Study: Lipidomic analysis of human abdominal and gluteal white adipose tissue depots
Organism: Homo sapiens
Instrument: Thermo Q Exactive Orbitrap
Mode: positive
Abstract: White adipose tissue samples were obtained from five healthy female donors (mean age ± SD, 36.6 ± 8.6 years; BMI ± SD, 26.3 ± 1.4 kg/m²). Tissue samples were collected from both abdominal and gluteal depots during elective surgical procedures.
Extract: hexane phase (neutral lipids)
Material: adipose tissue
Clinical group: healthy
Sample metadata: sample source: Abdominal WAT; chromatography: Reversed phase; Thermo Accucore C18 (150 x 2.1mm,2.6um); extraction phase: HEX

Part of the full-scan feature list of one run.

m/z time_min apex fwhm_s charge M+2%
844.7767 21.24 8.4e5 10 - -
251.1858 21.24 7.2e5 52 - -
267.1960 21.24 3.9e5 21 - -
754.7287 21.29 1.5e6 10 - -
772.7543 21.29 1.1e6 11 - -
910.8174 21.29 1.0e6 11 - -
312.3630 21.29 4.6e5 26 - -
614.4844 21.37 3.3e5 21 - -
883.7978 21.42 1.2e6 29 - -
339.2899 21.42 6.5e5 129 - -
603.4761 21.50 5.4e5 26 - -
877.9701 21.59 1.3e6 21 - -
875.9638 21.64 1.6e6 13 - -
861.8891 21.68 4.7e5 13 - -
602.5239 21.72 7.3e5 24 - -
601.5200 21.81 1.1e6 24 - -
851.6100 21.81 7.7e5 21 - -
850.9450 21.85 1.0e6 16 - -
550.4922 21.94 8.4e5 24 - -
877.6400 21.99 9.0e5 21 - -
950.7491 21.99 6.7e5 21 - -
824.8983 22.03 9.0e5 21 - -
863.7480 22.03 5.3e5 21 - -
780.7455 22.07 1.3e6 16 - -
923.7296 22.07 1.1e6 24 - -
940.8334 22.07 1.0e6 21 1 -
646.3808 22.07 3.1e5 29 - -
867.7449 22.12 1.2e6 18 1 -
898.8241 22.12 7.4e5 10 - -
959.8046 22.12 5.9e5 13 - -
817.7665 22.12 5.6e5 21 - -
279.1596 22.12 5.5e5 42 - -
327.2533 22.12 3.3e5 31 - -
794.7252 22.16 1.0e6 415 - -
949.7452 22.16 9.1e5 26 - -
617.5518 22.16 6.0e5 18 - -
589.5205 22.16 5.2e5 21 - -
613.5608 22.16 4.8e5 16 - -
378.2496 22.16 4.4e5 31 - -
843.7808 22.16 4.2e5 10 - -
464.3594 22.16 4.0e5 31 - -
589.5569 22.16 3.7e5 39 - -
512.4172 22.16 3.6e5 26 - -
368.4260 22.16 3.2e5 21 - -
399.2512 22.16 2.3e5 24 - -
911.7498 22.20 1.7e6 16 1 -
963.7600 22.20 1.5e6 16 1 -
509.4940 22.20 1.4e6 10 - -
968.8640 22.20 9.4e5 26 - -
924.7364 22.20 5.9e5 26 - -
561.5258 22.20 5.4e5 21 - -
639.5774 22.20 3.3e5 21 - -
284.2955 22.20 3.0e5 31 - -
952.8325 22.25 1.6e6 13 1 -
791.7520 22.25 1.6e6 16 - -
846.7561 22.25 1.5e6 34 1 -
796.7405 22.25 1.2e6 42 1 -
535.5101 22.25 1.1e6 21 1 -
933.7890 22.25 9.0e5 18 1 -
537.4900 22.25 6.5e5 13 - -
859.7153 22.25 6.4e5 18 - -
311.2222 22.25 5.2e5 37 - -
544.4585 22.25 3.7e5 34 - -
396.3679 22.25 3.3e5 16 - -
369.1262 22.25 3.3e5 21 - -
872.8093 22.29 1.3e6 16 1 -
841.7325 22.29 1.1e6 13 - -
821.7441 22.29 9.5e5 267 - -
794.7624 22.29 5.6e5 10 - -
924.8408 22.29 5.6e5 24 - -
818.7266 22.29 4.8e5 34 - -
259.1546 22.29 4.1e5 37 - -
840.7603 22.29 4.0e5 18 - -
610.5419 22.29 3.9e5 31 - -
879.7418 22.29 3.5e5 16 - -
355.2852 22.29 3.3e5 34 - -
309.2068 22.29 3.1e5 24 - -
626.5376 22.29 3.0e5 13 - -
299.2589 22.29 2.6e5 16 - -
937.7446 22.33 1.3e6 16 1 -
563.5049 22.33 1.3e6 21 1 -
874.8240 22.33 8.6e5 21 1 -
792.7098 22.33 4.9e5 18 - -
279.2324 22.33 4.5e5 37 - -
766.6950 22.33 4.2e5 24 - -
329.0057 22.33 3.5e5 24 - -
314.2697 22.33 3.0e5 24 - -
255.2322 22.33 2.1e5 18 - -
820.7777 22.38 1.6e6 13 1 -
931.7268 22.38 1.4e6 13 - -
312.3631 22.38 6.0e5 39 - -
508.3859 22.38 4.5e5 34 - -
552.4123 22.38 4.3e5 42 - -
537.5252 22.42 1.7e6 18 1 -
822.7930 22.42 1.6e6 16 1 -
971.8847 22.42 6.2e5 16 - -
447.2796 22.42 3.5e5 24 - -
680.4819 22.42 3.1e5 24 - -
419.2478 22.42 2.7e5 24 - -
873.7744 22.47 9.9e5 50 - -
392.2886 22.47 7.3e5 29 - -
795.7277 22.47 5.7e5 42 - -
327.0787 22.47 4.3e5 39 - -
313.1441 22.47 4.2e5 18 - -
251.0474 22.47 4.0e5 24 - -
517.4302 22.47 3.7e5 26 - -
468.3910 22.47 2.4e5 29 - -
632.5696 22.51 1.2e6 18 - -
664.4584 22.51 4.8e5 18 - -
628.5530 22.51 4.1e5 45 - -
251.2009 22.51 3.0e5 39 - -
976.8885 22.55 7.7e5 16 - -
861.7758 22.55 4.1e5 24 - -
286.2384 22.55 2.9e5 26 - -
905.0874 22.60 7.6e5 13 - -
977.8962 22.64 7.8e5 16 - -
526.4326 22.64 5.0e5 55 - -
341.3055 22.64 4.9e5 53 - -
905.0335 22.73 1.2e6 16 - -
607.5613 22.82 1.2e6 42 - -
605.4675 22.82 4.9e5 26 - -
601.5198 22.82 3.5e5 32 - -
863.7933 22.86 9.8e5 11 - -
552.4122 22.91 4.5e5 220 - -
970.8823 22.95 1.5e6 45 1 -
464.3594 22.95 4.0e5 179 - -
796.7751 22.99 9.4e5 13 1 -
589.5563 22.99 8.9e5 34 1 -
1154.0164 22.99 6.2e5 26 - -
839.7495 22.99 5.8e5 16 - -
394.3537 22.99 4.9e5 617 - -
608.5711 22.99 4.6e5 13 - -
570.4587 22.99 4.4e5 617 - -
378.2494 23.04 4.5e5 141 - -
766.6939 23.04 4.3e5 323 - -
576.5087 23.04 3.0e5 34 - -
845.8000 23.08 1.2e6 16 - -
852.9379 23.08 9.8e5 13 - -
983.8846 23.08 9.3e5 37 - -
1126.9956 23.08 7.1e5 32 - -
654.5678 23.08 2.8e5 29 - -
399.2517 23.08 2.7e5 583 - -
849.8123 23.13 8.4e5 16 - -
575.5041 23.13 4.4e5 39 - -
924.8558 23.13 4.4e5 11 - -
614.4842 23.13 3.9e5 583 - -
285.2429 23.13 2.6e5 34 - -
926.8563 23.13 2.5e5 16 - -
530.4067 23.13 2.4e5 29 - -
847.7966 23.13 2.2e5 18 - -
895.7733 23.17 1.2e6 16 1 -
993.7334 23.17 6.9e5 11 1 -
915.7175 23.17 5.1e5 10 - -
874.8247 23.21 1.5e6 16 1 -
1100.9787 23.21 5.3e5 32 - -
991.7918 23.21 5.2e5 18 1 -
943.8535 23.21 2.7e5 16 - -
591.5720 23.26 1.3e6 18 1 -
565.5213 23.26 8.8e5 13 1 -
313.2743 23.26 7.3e5 589 - -
1153.0137 23.26 6.8e5 26 - -
949.8206 23.26 5.7e5 18 1 -
866.7314 23.26 5.4e5 13 - -
584.5263 23.26 4.0e5 47 - -
768.7089 23.26 3.8e5 50 - -
939.7719 23.30 5.5e5 13 - -
549.4890 23.30 5.2e5 24 - -
544.4588 23.30 5.1e5 575 - -
887.7479 23.30 4.6e5 32 1 -
1031.8244 23.30 4.3e5 10 1 -
909.7513 23.30 3.6e5 10 - -
823.7971 23.30 3.5e5 10 - -
618.3501 23.30 2.9e5 565 - -
674.4107 23.30 1.7e5 26 - -
989.8522 23.34 1.6e6 16 1 26
892.9265 23.34 1.5e6 13 1 -
1010.9126 23.34 1.4e6 21 1 37
593.5516 23.34 8.7e5 26 1 -
862.7886 23.34 6.2e5 37 - -
795.7283 23.34 6.1e5 349 - -
619.5674 23.34 4.4e5 24 - -
453.3262 23.34 3.1e5 71 - -
430.3772 23.34 2.8e5 47 - -
965.7780 23.39 1.4e6 13 1 -
591.5362 23.39 9.6e5 16 1 -
955.7490 23.39 5.1e5 10 1 -
1033.7649 23.39 3.7e5 10 - -
420.3332 23.39 2.8e5 201 - -
563.5053 23.39 2.5e5 16 - -
294.9393 23.39 2.3e5 26 - -
629.5551 23.39 2.1e5 32 - -
1101.7520 23.39 1.9e5 10 - -
314.2776 23.39 1.7e5 45 - -
901.8061 23.43 1.7e6 53 - -
796.7403 23.43 8.5e5 307 1 -
383.2047 23.43 4.9e5 37 - -
980.8160 23.43 4.8e5 21 - -
413.2672 23.43 4.7e5 32 - -
659.5995 23.43 4.1e5 21 - -
640.4643 23.43 3.9e5 234 - -
